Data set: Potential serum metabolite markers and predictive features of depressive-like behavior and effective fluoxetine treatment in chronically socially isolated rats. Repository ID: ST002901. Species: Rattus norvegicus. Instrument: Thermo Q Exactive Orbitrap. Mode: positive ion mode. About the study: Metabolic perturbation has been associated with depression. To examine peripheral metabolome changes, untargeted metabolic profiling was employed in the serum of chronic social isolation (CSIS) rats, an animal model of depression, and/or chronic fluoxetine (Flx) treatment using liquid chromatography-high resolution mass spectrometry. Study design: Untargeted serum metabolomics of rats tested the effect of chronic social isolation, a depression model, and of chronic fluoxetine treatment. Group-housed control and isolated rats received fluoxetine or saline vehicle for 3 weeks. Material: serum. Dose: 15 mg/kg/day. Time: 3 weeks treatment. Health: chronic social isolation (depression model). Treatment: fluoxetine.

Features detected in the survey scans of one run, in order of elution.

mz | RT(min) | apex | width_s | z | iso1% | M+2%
371.370 | 4.36 | 5.0e4 | 33 | - | - | -
71.013 | 4.36 | 4.4e4 | 27 | - | - | -
391.339 | 4.36 | 4.1e4 | 30 | - | - | -
126.055 | 4.36 | 3.3e4 | 43 | - | - | -
402.111 | 4.36 | 3.3e4 | 20 | - | - | -
153.053 | 4.36 | 2.7e4 | 13 | - | - | -
139.123 | 4.36 | 2.6e4 | 17 | - | - | -
137.071 | 4.36 | 2.1e4 | 27 | - | - | -
188.200 | 4.42 | 1.1e6 | 13 | - | - | -
84.057 | 4.42 | 7.9e5 | 69 | - | - | -
168.065 | 4.42 | 6.1e5 | 33 | 1 | 8 | -
108.068 | 4.42 | 4.5e5 | 284 | - | - | -
342.335 | 4.42 | 4.1e5 | 13 | - | - | -
82.048 | 4.42 | 3.7e5 | 112 | - | - | -
105.042 | 4.42 | 3.4e5 | 59 | - | - | -
265.128 | 4.42 | 2.5e5 | 17 | - | - | -
304.128 | 4.42 | 1.7e5 | 14 | - | - | -
137.045 | 4.42 | 1.5e5 | 13 | - | - | -
118.122 | 4.42 | 1.4e5 | 20 | - | - | -
400.114 | 4.42 | 1.2e5 | 27 | - | - | -
88.112 | 4.42 | 1.2e5 | 13 | - | - | -
105.110 | 4.42 | 1.1e5 | 20 | - | - | -
251.076 | 4.42 | 1.1e5 | 13 | - | - | -
515.313 | 4.42 | 1.1e5 | 30 | 1 | 40 | -
258.278 | 4.42 | 1.1e5 | 13 | - | - | -
256.262 | 4.42 | 1.1e5 | 13 | - | - | -
174.050 | 4.42 | 1.0e5 | 10 | - | - | -
194.117 | 4.42 | 9.4e4 | 27 | - | - | -
305.086 | 4.42 | 8.4e4 | 23 | - | - | -
229.118 | 4.42 | 7.9e4 | 17 | - | - | -
233.113 | 4.42 | 7.7e4 | 17 | - | - | -
242.011 | 4.42 | 7.5e4 | 17 | - | - | -
236.021 | 4.42 | 7.2e4 | 13 | - | - | -
79.990 | 4.42 | 7.0e4 | 17 | - | - | -
235.089 | 4.42 | 6.5e4 | 24 | - | - | -
367.339 | 4.42 | 6.4e4 | 20 | - | - | -
82.053 | 4.42 | 6.1e4 | 60 | - | - | -
187.122 | 4.42 | 5.8e4 | 13 | - | - | -
414.130 | 4.42 | 5.3e4 | 17 | - | - | -
63.274 | 4.42 | 4.9e4 | 17 | - | - | -
211.107 | 4.42 | 4.9e4 | 24 | - | - | -
75.100 | 4.42 | 4.7e4 | 27 | - | - | -
247.038 | 4.42 | 4.7e4 | 14 | - | - | -
129.138 | 4.42 | 4.3e4 | 13 | - | - | -
121.072 | 4.42 | 4.0e4 | 33 | - | - | -
60.081 | 4.42 | 3.5e4 | 33 | - | - | -
147.983 | 4.42 | 3.3e4 | 90 | - | - | -
227.083 | 4.42 | 3.1e4 | 27 | - | - | -
96.057 | 4.42 | 3.0e4 | 30 | - | - | -
80.037 | 4.42 | 2.9e4 | 116 | - | - | -
83.044 | 4.42 | 2.7e4 | 56 | - | - | -
91.058 | 4.42 | 2.7e4 | 90 | - | - | -
374.190 | 4.42 | 2.5e4 | 27 | - | - | -
135.063 | 4.48 | 6.5e5 | 10 | - | - | -
423.230 | 4.48 | 2.2e5 | 17 | 1 | 24 | -
132.044 | 4.48 | 1.7e5 | 24 | - | - | -
68.567 | 4.48 | 1.2e5 | 14 | - | - | -
200.091 | 4.48 | 4.8e4 | 24 | - | - | -
272.123 | 4.48 | 4.0e4 | 20 | - | - | -
202.143 | 4.48 | 2.8e4 | 17 | - | - | -
124.058 | 4.48 | 2.1e4 | 83 | - | - | -
63.044 | 4.53 | 3.0e4 | 66 | - | - | -
329.109 | 4.59 | 5.7e5 | 20 | 1 | 15 | 8
334.294 | 4.59 | 4.3e5 | 13 | 1 | 16 | -
449.245 | 4.59 | 4.0e5 | 17 | 1 | 24 | -
230.247 | 4.59 | 2.2e5 | 17 | - | - | -
279.115 | 4.59 | 1.7e5 | 17 | - | - | -
423.193 | 4.59 | 1.5e5 | 24 | - | - | -
267.133 | 4.59 | 1.2e5 | 24 | - | - | -
196.169 | 4.59 | 1.2e5 | 17 | - | - | -
285.143 | 4.59 | 9.6e4 | 23 | - | - | -
434.382 | 4.59 | 9.0e4 | 13 | - | - | -
83.070 | 4.59 | 6.6e4 | 30 | - | - | -
83.052 | 4.59 | 6.6e4 | 37 | - | - | -
862.621 | 4.59 | 5.2e4 | 17 | - | - | -
600.372 | 4.59 | 4.6e4 | 17 | - | - | -
328.320 | 4.59 | 4.5e4 | 30 | - | - | -
100.039 | 4.59 | 4.2e4 | 152 | - | - | -
253.024 | 4.59 | 4.0e4 | 26 | - | - | -
309.155 | 4.59 | 3.8e4 | 20 | - | - | -
227.138 | 4.59 | 3.2e4 | 30 | - | - | -
188.070 | 4.59 | 2.5e4 | 23 | - | - | -
222.149 | 4.59 | 2.2e4 | 36 | - | - | -
175.086 | 4.64 | 8.3e5 | 20 | 1 | 12 | -
248.069 | 4.64 | 8.1e5 | 17 | 1 | 11 | 5
138.127 | 4.64 | 7.8e5 | 13 | 1 | 10 | -
151.086 | 4.64 | 6.8e5 | 20 | 1 | 8 | -
478.105 | 4.64 | 4.1e5 | 17 | 1 | 20 | -
312.129 | 4.64 | 4.0e5 | 13 | 1 | 15 | -
118.065 | 4.64 | 3.1e5 | 23 | 1 | 9 | -
231.043 | 4.64 | 2.6e5 | 20 | - | - | -
180.088 | 4.64 | 2.1e5 | 13 | - | - | -
245.091 | 4.64 | 1.3e5 | 30 | - | - | -
268.103 | 4.64 | 1.1e5 | 13 | - | - | -
317.185 | 4.64 | 9.1e4 | 20 | 1 | 30 | -
135.057 | 4.64 | 7.9e4 | 23 | - | - | -
498.287 | 4.64 | 7.1e4 | 27 | 1 | 51 | -
133.052 | 4.64 | 7.0e4 | 23 | - | - | -
214.016 | 4.64 | 6.5e4 | 33 | - | - | -
691.113 | 4.64 | 6.4e4 | 17 | - | - | -
440.372 | 4.64 | 6.1e4 | 17 | - | - | -
157.076 | 4.64 | 6.0e4 | 23 | - | - | -
163.123 | 4.64 | 5.9e4 | 13 | - | - | -
378.077 | 4.64 | 5.4e4 | 23 | - | - | -
183.068 | 4.64 | 4.8e4 | 20 | - | - | -
156.042 | 4.64 | 4.4e4 | 33 | - | - | -
234.006 | 4.64 | 4.2e4 | 20 | - | - | -
462.266 | 4.64 | 4.1e4 | 33 | - | - | -
364.095 | 4.64 | 4.0e4 | 17 | - | - | -
480.276 | 4.64 | 3.5e4 | 30 | - | - | -
117.057 | 4.64 | 3.2e4 | 27 | - | - | -
285.102 | 4.64 | 2.1e4 | 17 | - | - | -
708.140 | 4.70 | 5.7e5 | 17 | 1 | 31 | 15
406.351 | 4.70 | 3.4e5 | 17 | 1 | 22 | -
151.123 | 4.70 | 2.6e5 | 23 | 1 | 13 | -
106.065 | 4.70 | 2.2e5 | 20 | - | - | -
150.127 | 4.70 | 1.9e5 | 17 | - | - | -
461.078 | 4.70 | 1.4e5 | 17 | - | - | -
136.039 | 4.70 | 1.3e5 | 20 | - | - | -
134.064 | 4.70 | 1.0e5 | 17 | - | - | -
154.049 | 4.70 | 9.0e4 | 20 | - | - | -
134.067 | 4.70 | 6.5e4 | 17 | - | - | -
281.094 | 4.70 | 5.2e4 | 26 | - | - | -
249.102 | 4.70 | 4.8e4 | 13 | - | - | -
81.047 | 4.70 | 4.1e4 | 13 | - | - | -
330.165 | 4.70 | 3.9e4 | 16 | - | - | -
713.095 | 4.70 | 3.5e4 | 20 | - | - | -
194.092 | 4.70 | 3.2e4 | 20 | - | - | -
134.069 | 4.70 | 3.1e4 | 20 | - | - | -
230.211 | 4.70 | 2.8e4 | 30 | - | - | -
338.231 | 4.70 | 2.5e4 | 17 | - | - | -
134.077 | 4.70 | 2.5e4 | 17 | - | - | -
77.038 | 4.70 | 2.3e4 | 13 | - | - | -
182.154 | 4.76 | 1.7e5 | 20 | - | - | -
131.045 | 4.76 | 5.6e4 | 13 | - | - | -
93.045 | 4.76 | 4.5e4 | 23 | - | - | -
326.377 | 4.76 | 2.2e4 | 43 | - | - | -
306.263 | 4.81 | 2.6e5 | 23 | 1 | 19 | -
297.101 | 4.81 | 1.8e5 | 40 | 1 | 16 | -
262.237 | 4.86 | 1.6e6 | 16 | 1 | 16 | -
121.039 | 4.86 | 4.0e5 | 20 | 1 | 7 | -
137.046 | 4.86 | 2.5e5 | 13 | - | - | -
184.097 | 4.86 | 1.0e5 | 23 | - | - | -
209.072 | 4.86 | 7.7e4 | 23 | - | - | -
140.047 | 4.86 | 5.4e4 | 16 | - | - | -
296.115 | 4.86 | 4.2e4 | 10 | - | - | -
372.346 | 4.86 | 4.1e4 | 16 | - | - | -
238.115 | 4.86 | 2.9e4 | 46 | - | - | -
278.105 | 4.86 | 2.1e4 | 13 | - | - | -
240.114 | 4.92 | 1.2e6 | 16 | 1 | 16 | 29
243.133 | 4.92 | 3.0e5 | 20 | 1 | 9 | -
308.117 | 4.92 | 1.0e5 | 13 | - | - | -
125.107 | 4.92 | 9.1e4 | 13 | - | - | -
280.154 | 4.92 | 8.6e4 | 10 | - | - | -
176.164 | 4.92 | 7.6e4 | 13 | - | - | -
378.320 | 4.92 | 7.2e4 | 16 | - | - | -
345.121 | 4.92 | 4.1e4 | 13 | - | - | -
257.980 | 4.92 | 3.9e4 | 13 | - | - | -
252.195 | 4.92 | 3.7e4 | 13 | - | - | -
199.144 | 4.92 | 3.6e4 | 20 | - | - | -
200.200 | 4.92 | 3.1e4 | 13 | - | - | -
370.330 | 4.92 | 3.0e4 | 20 | - | - | -
383.033 | 4.92 | 2.9e4 | 33 | - | - | -
208.097 | 4.92 | 2.9e4 | 16 | - | - | -
159.124 | 4.92 | 2.4e4 | 102 | - | - | -
192.032 | 4.92 | 2.3e4 | 30 | - | - | -
196.096 | 4.92 | 2.1e4 | 33 | - | - | -
225.123 | 4.97 | 6.4e5 | 20 | 1 | 14 | -
84.057 | 4.97 | 4.7e5 | 16 | - | - | -
334.294 | 4.97 | 3.1e5 | 13 | - | - | -
301.138 | 4.97 | 8.4e4 | 20 | - | - | -
137.059 | 4.97 | 7.1e4 | 13 | - | - | -
199.021 | 4.97 | 6.0e4 | 23 | - | - | -
274.022 | 4.97 | 2.3e4 | 20 | - | - | -
144.138 | 5.03 | 9.2e5 | 16 | 1 | 8 | -
219.174 | 5.03 | 6.5e5 | 16 | 1 | 17 | -
194.066 | 5.03 | 4.1e5 | 23 | 1 | 7 | -
177.039 | 5.03 | 3.9e5 | 23 | 1 | 7 | -
79.029 | 5.03 | 2.3e5 | 23 | - | - | -
325.084 | 5.03 | 1.7e5 | 23 | 1 | 17 | -
291.048 | 5.03 | 1.4e5 | 20 | - | - | -
340.250 | 5.03 | 9.3e4 | 20 | - | - | -
129.018 | 5.03 | 8.6e4 | 23 | - | - | -
585.269 | 5.03 | 7.8e4 | 16 | - | - | -
347.066 | 5.03 | 5.1e4 | 20 | - | - | -
564.063 | 5.03 | 3.9e4 | 17 | - | - | -
572.341 | 5.03 | 3.7e4 | 23 | - | - | -
421.057 | 5.03 | 3.6e4 | 13 | - | - | -
95.013 | 5.03 | 3.5e4 | 17 | - | - | -
288.252 | 5.03 | 3.0e4 | 33 | - | - | -
113.023 | 5.03 | 2.4e4 | 13 | - | - | -
100.072 | 5.03 | 2.1e4 | 46 | - | - | -
458.201 | 5.03 | 2.1e4 | 13 | - | - | -
204.138 | 5.08 | 1.0e6 | 13 | 1 | 17 | -
83.058 | 5.08 | 4.7e5 | 26 | - | - | -
173.096 | 5.08 | 2.4e5 | 13 | - | - | -
569.140 | 5.08 | 1.4e5 | 16 | - | - | -
156.138 | 5.08 | 1.3e5 | 13 | - | - | -
620.202 | 5.08 | 1.2e5 | 16 | - | - | -
265.109 | 5.08 | 1.0e5 | 13 | - | - | -
81.042 | 5.08 | 4.6e4 | 53 | - | - | -
423.274 | 5.08 | 3.3e4 | 36 | - | - | -
141.018 | 5.08 | 3.3e4 | 20 | - | - | -
136.112 | 5.08 | 3.1e4 | 83 | - | - | -
149.107 | 5.08 | 3.0e4 | 26 | - | - | -
105.953 | 5.08 | 2.6e4 | 119 | - | - | -
260.149 | 5.08 | 2.6e4 | 20 | - | - | -
134.096 | 5.14 | 1.5e6 | 16 | 1 | 10 | -
484.204 | 5.14 | 1.2e6 | 13 | 1 | 26 | -
542.246 | 5.14 | 4.1e5 | 13 | 1 | 29 | -
83.039 | 5.14 | 3.9e4 | 26 | - | - | -
240.195 | 5.14 | 3.2e4 | 33 | - | - | -
71.060 | 5.14 | 3.2e4 | 103 | - | - | -
189.080 | 5.14 | 2.9e4 | 60 | - | - | -
150.091 | 5.14 | 2.6e4 | 20 | - | - | -
214.180 | 5.19 | 1.8e5 | 16 | - | - | -
269.074 | 5.19 | 6.6e4 | 20 | - | - | -
186.149 | 5.19 | 3.5e4 | 26 | - | - | -
85.039 | 5.19 | 2.3e4 | 83 | - | - | -
450.377 | 5.19 | 2.1e4 | 23 | - | - | -
211.068 | 5.25 | 1.2e6 | 20 | 1 | 7 | -
247.128 | 5.25 | 5.1e5 | 17 | 1 | 11 | -
171.076 | 5.25 | 2.8e5 | 20 | 1 | 9 | -
137.107 | 5.25 | 2.6e5 | 30 | 1 | 10 | -
172.060 | 5.25 | 2.4e5 | 17 | - | - | -
129.066 | 5.25 | 1.8e5 | 20 | - | - | -
247.092 | 5.25 | 1.1e5 | 17 | - | - | -
267.097 | 5.25 | 8.8e4 | 20 | - | - | -
120.044 | 5.25 | 6.9e4 | 20 | - | - | -
148.112 | 5.25 | 6.6e4 | 20 | - | - | -
154.045 | 5.25 | 5.0e4 | 59 | - | - | -
350.289 | 5.25 | 5.0e4 | 17 | - | - | -
115.050 | 5.25 | 4.9e4 | 13 | - | - | -
190.107 | 5.25 | 4.3e4 | 17 | - | - | -
227.042 | 5.25 | 3.8e4 | 17 | - | - | -
147.076 | 5.25 | 3.7e4 | 20 | - | - | -
151.046 | 5.25 | 3.5e4 | 40 | - | - | -
143.081 | 5.25 | 3.0e4 | 13 | - | - | -
156.102 | 5.25 | 2.2e4 | 40 | - | - | -
377.144 | 5.30 | 1.6e6 | 20 | 1 | 15 | 2
152.049 | 5.30 | 1.1e6 | 93 | - | - | -
229.118 | 5.30 | 1.0e6 | 17 | 1 | 11 | -
132.102 | 5.30 | 7.3e5 | 23 | - | - | -
206.084 | 5.30 | 5.8e5 | 33 | 1 | 9 | 4
253.118 | 5.30 | 5.0e5 | 23 | 1 | 12 | -
124.112 | 5.30 | 4.5e5 | 20 | 1 | 7 | -
269.110 | 5.30 | 2.5e5 | 17 | - | - | -
271.128 | 5.30 | 2.2e5 | 23 | 1 | 13 | -
210.091 | 5.30 | 1.5e5 | 33 | - | - | -
399.126 | 5.30 | 1.4e5 | 16 | - | - | -
560.430 | 5.30 | 1.3e5 | 20 | 1 | 36 | -
228.195 | 5.30 | 1.1e5 | 46 | - | - | -
187.107 | 5.30 | 1.1e5 | 20 | - | - | -
131.016 | 5.30 | 9.3e4 | 36 | - | - | -
294.169 | 5.30 | 8.4e4 | 17 | - | - | -
102.037 | 5.30 | 5.8e4 | 93 | - | - | -
395.144 | 5.30 | 5.1e4 | 26 | - | - | -
235.089 | 5.30 | 4.7e4 | 46 | - | - | -
188.128 | 5.30 | 4.6e4 | 26 | - | - | -
85.011 | 5.30 | 4.5e4 | 23 | - | - | -
100.021 | 5.30 | 3.6e4 | 33 | - | - | -
170.081 | 5.30 | 3.4e4 | 33 | - | - | -
156.065 | 5.30 | 3.3e4 | 26 | - | - | -
169.097 | 5.30 | 3.2e4 | 26 | - | - | -
148.036 | 5.30 | 3.2e4 | 36 | - | - | -
182.081 | 5.30 | 3.1e4 | 20 | - | - | -
359.159 | 5.30 | 3.1e4 | 20 | - | - | -
134.026 | 5.30 | 2.8e4 | 50 | - | - | -
149.042 | 5.30 | 2.8e4 | 39 | - | - | -
174.076 | 5.30 | 2.7e4 | 30 | - | - | -
220.100 | 5.30 | 2.3e4 | 26 | - | - | -
274.164 | 5.30 | 2.3e4 | 20 | - | - | -
292.190 | 5.30 | 2.3e4 | 13 | - | - | -
284.131 | 5.30 | 2.1e4 | 16 | - | - | -
188.074 | 5.30 | 2.1e4 | 33 | - | - | -
83.081 | 5.36 | 3.7e4 | 26 | - | - | -
453.204 | 5.36 | 2.8e4 | 13 | - | - | -
183.068 | 5.41 | 8.3e5 | 13 | 1 | 5 | -
90.055 | 5.41 | 5.1e5 | 26 | - | - | -
158.117 | 5.41 | 2.7e5 | 17 | - | - | -
138.091 | 5.41 | 1.2e5 | 43 | - | - | -
165.058 | 5.41 | 7.9e4 | 13 | - | - | -
538.482 | 5.41 | 6.9e4 | 13 | - | - | -
234.206 | 5.41 | 6.1e4 | 17 | - | - | -
205.050 | 5.41 | 5.4e4 | 13 | - | - | -
123.080 | 5.41 | 3.4e4 | 90 | - | - | -
294.227 | 5.41 | 3.0e4 | 43 | - | - | -
329.127 | 5.47 | 5.9e5 | 23 | 1 | 12 | 5
281.106 | 5.47 | 4.6e5 | 17 | 1 | 13 | 5
512.466 | 5.47 | 2.5e5 | 17 | 1 | 39 | -
267.058 | 5.47 | 1.4e5 | 17 | - | - | -
196.169 | 5.47 | 1.2e5 | 17 | - | - | -
510.451 | 5.47 | 1.2e5 | 13 | 1 | 39 | -
208.064 | 5.47 | 1.1e5 | 30 | - | - | -
142.122 | 5.47 | 9.6e4 | 17 | - | - | -
254.110 | 5.47 | 9.1e4 | 27 | - | - | -
238.111 | 5.47 | 5.5e4 | 106 | - | - | -
132.011 | 5.47 | 5.3e4 | 37 | - | - | -
191.045 | 5.47 | 4.8e4 | 20 | - | - | -
122.027 | 5.47 | 4.4e4 | 33 | - | - | -
207.112 | 5.47 | 4.3e4 | 20 | - | - | -
160.133 | 5.47 | 4.3e4 | 17 | - | - | -
230.012 | 5.47 | 3.8e4 | 17 | - | - | -
186.076 | 5.47 | 3.5e4 | 17 | - | - | -
215.139 | 5.47 | 3.3e4 | 13 | - | - | -
197.092 | 5.47 | 3.0e4 | 23 | - | - | -
153.053 | 5.47 | 2.6e4 | 56 | - | - | -
306.100 | 5.47 | 2.6e4 | 23 | - | - | -
185.055 | 5.47 | 2.4e4 | 20 | - | - | -
223.144 | 5.47 | 2.4e4 | 23 | - | - | -
232.129 | 5.52 | 1.2e6 | 20 | 1 | 9 | -
245.076 | 5.52 | 8.3e5 | 13 | 1 | 11 | -
215.102 | 5.52 | 4.5e5 | 20 | 1 | 10 | -
180.065 | 5.52 | 3.5e5 | 17 | - | - | -
489.145 | 5.52 | 2.7e5 | 13 | 1 | 18 | -
200.164 | 5.52 | 2.5e5 | 40 | - | - | -
128.070 | 5.52 | 1.7e5 | 23 | - | - | -
173.092 | 5.52 | 1.6e5 | 20 | - | - | -
127.086 | 5.52 | 1.3e5 | 20 | - | - | -
225.006 | 5.52 | 1.2e5 | 20 | 1 | 22 | -
145.049 | 5.52 | 1.2e5 | 23 | - | - | -
242.032 | 5.52 | 8.5e4 | 20 | - | - | -
293.112 | 5.52 | 7.7e4 | 17 | - | - | -
484.435 | 5.52 | 6.9e4 | 13 | - | - | -
394.170 | 5.52 | 6.5e4 | 13 | - | - | -
559.175 | 5.52 | 6.0e4 | 13 | - | - | -
154.061 | 5.52 | 6.0e4 | 13 | - | - | -
550.391 | 5.52 | 5.5e4 | 20 | - | - | -
627.533 | 5.52 | 5.3e4 | 30 | - | - | -
258.206 | 5.52 | 4.7e4 | 20 | - | - | -
511.127 | 5.52 | 4.4e4 | 13 | - | - | -
438.356 | 5.52 | 3.2e4 | 20 | - | - | -
436.178 | 5.52 | 2.7e4 | 13 | - | - | -
290.123 | 5.52 | 2.4e4 | 17 | - | - | -
406.123 | 5.52 | 2.4e4 | 13 | - | - | -
202.107 | 5.52 | 2.3e4 | 30 | - | - | -
165.091 | 5.52 | 2.2e4 | 27 | - | - | -
90.055 | 5.58 | 4.3e5 | 33 | - | - | -
585.269 | 5.58 | 1.9e5 | 20 | 1 | 43 | -
202.053 | 5.58 | 1.0e5 | 20 | - | - | -
476.373 | 5.58 | 4.9e4 | 13 | - | - | -
482.419 | 5.58 | 4.2e4 | 13 | - | - | -
294.127 | 5.58 | 2.9e4 | 13 | - | - | -
186.112 | 5.58 | 2.3e4 | 33 | - | - | -
448.341 | 5.63 | 1.2e6 | 13 | 1 | 28 | -
162.055 | 5.63 | 1.0e6 | 20 | 1 | 8 | -
454.388 | 5.63 | 3.4e5 | 17 | 1 | 27 | -
170.117 | 5.63 | 2.1e5 | 53 | - | - | -
456.404 | 5.63 | 1.2e5 | 13 | - | - | -
126.022 | 5.63 | 1.1e5 | 20 | - | - | -
182.048 | 5.63 | 7.9e4 | 20 | - | - | -
184.037 | 5.63 | 4.9e4 | 17 | - | - | -
240.195 | 5.63 | 4.4e4 | 17 | - | - | -
263.993 | 5.63 | 4.3e4 | 20 | - | - | -
250.037 | 5.63 | 4.0e4 | 17 | - | - | -
263.087 | 5.63 | 3.8e4 | 36 | - | - | -
144.044 | 5.63 | 3.3e4 | 13 | - | - | -
410.325 | 5.63 | 2.8e4 | 20 | - | - | -
233.113 | 5.69 | 3.2e5 | 20 | 1 | 8 | -
450.358 | 5.69 | 1.2e5 | 20 | 1 | 33 | -
111.091 | 5.69 | 1.1e5 | 20 | - | - | -
498.323 | 5.69 | 6.4e4 | 20 | - | - | -
440.372 | 5.69 | 5.7e4 | 17 | - | - | -
379.167 | 5.69 | 4.7e4 | 23 | - | - | -
446.325 | 5.69 | 4.3e4 | 26 | - | - | -
538.279 | 5.69 | 3.7e4 | 20 | - | - | -
280.048 | 5.69 | 2.9e4 | 13 | - | - | -
123.091 | 5.75 | 3.2e5 | 17 | - | - | -
452.372 | 5.75 | 2.5e5 | 17 | 1 | 39 | -
163.086 | 5.75 | 1.4e5 | 13 | - | - | -
177.138 | 5.75 | 9.0e4 | 13 | - | - | -
191.077 | 5.80 | 1.3e6 | 13 | 1 | 6 | -
88.039 | 5.80 | 7.0e5 | 20 | - | - | -
533.324 | 5.80 | 3.7e5 | 23 | 1 | 29 | -
84.081 | 5.80 | 2.6e5 | 103 | - | - | -
148.071 | 5.80 | 1.3e5 | 13 | - | - | -
310.129 | 5.80 | 1.2e5 | 33 | - | - | -
131.045 | 5.80 | 8.8e4 | 13 | - | - | -
480.276 | 5.80 | 8.2e4 | 23 | - | - | -
516.298 | 5.80 | 7.4e4 | 20 | 1 | 36 | -
498.287 | 5.80 | 4.9e4 | 20 | - | - | -
201.167 | 5.80 | 3.6e4 | 40 | - | - | -
214.179 | 5.80 | 3.6e4 | 23 | - | - | -
445.287 | 5.80 | 3.5e4 | 23 | - | - | -
328.159 | 5.80 | 3.4e4 | 20 | - | - | -
137.096 | 5.80 | 3.0e4 | 20 | - | - | -
175.071 | 5.80 | 2.8e4 | 13 | - | - | -
139.111 | 5.80 | 2.4e4 | 40 | - | - | -
115.054 | 5.80 | 2.3e4 | 50 | - | - | -
256.175 | 5.80 | 2.2e4 | 33 | - | - | -
338.165 | 5.86 | 8.1e5 | 23 | 1 | 6 | -
210.076 | 5.86 | 6.5e5 | 26 | 1 | 12 | -
414.357 | 5.86 | 5.7e5 | 13 | 1 | 30 | -
213.059 | 5.86 | 4.9e5 | 17 | - | - | -
412.341 | 5.86 | 2.0e5 | 17 | 1 | 19 | -
208.096 | 5.86 | 1.2e5 | 23 | - | - | -
350.120 | 5.86 | 1.1e5 | 36 | - | - | -
85.028 | 5.86 | 9.8e4 | 30 | - | - | -
162.091 | 5.86 | 7.5e4 | 23 | - | - | -
278.032 | 5.86 | 6.3e4 | 13 | - | - | -
